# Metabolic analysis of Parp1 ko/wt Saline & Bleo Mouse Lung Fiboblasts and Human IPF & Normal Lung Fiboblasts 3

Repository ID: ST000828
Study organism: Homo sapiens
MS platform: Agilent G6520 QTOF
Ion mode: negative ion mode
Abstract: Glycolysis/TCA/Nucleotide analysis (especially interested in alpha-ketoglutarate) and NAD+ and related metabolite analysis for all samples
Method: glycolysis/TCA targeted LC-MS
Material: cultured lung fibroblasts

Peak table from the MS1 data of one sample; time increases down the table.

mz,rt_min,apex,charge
715.971,7.76,9.7e2,-
235.175,7.76,7.6e2,-
199.169,7.76,6.9e2,-
223.020,7.76,6.1e2,-
311.164,7.76,5.0e2,-
227.127,7.77,9.3e2,-
113.020,7.77,6.0e2,-
174.990,7.79,7.0e2,-
249.973,7.79,7.0e2,-
325.017,7.79,5.9e2,-
211.066,7.79,4.9e2,-
997.285,7.81,4.8e2,-
1008.005,7.82,1.2e3,-
176.987,7.82,1.1e3,-
305.021,7.82,7.7e2,-
61.989,7.82,6.9e2,-
796.026,7.82,6.4e2,-
116.072,7.82,5.9e2,-
227.203,7.84,1.2e3,-
305.017,7.84,9.5e2,-
417.070,7.87,1.0e3,-
130.087,7.87,7.4e2,-
757.983,7.89,6.2e2,-
1022.043,7.89,4.8e2,-
150.932,7.91,5.9e2,-
187.098,7.92,6.6e2,-
194.907,7.94,1.0e3,-
177.037,7.94,8.4e2,-
828.985,7.94,7.7e2,-
1034.989,7.94,6.0e2,-
603.960,7.96,6.0e2,-
1036.065,7.96,5.4e2,-
263.048,7.97,1.1e3,-
286.910,7.97,7.1e2,-
435.087,7.97,6.6e2,-
274.055,7.99,7.8e2,-
92.927,7.99,5.4e2,-
152.933,8.00,7.6e2,-
293.177,8.00,7.3e2,-
693.971,8.02,1.1e3,-
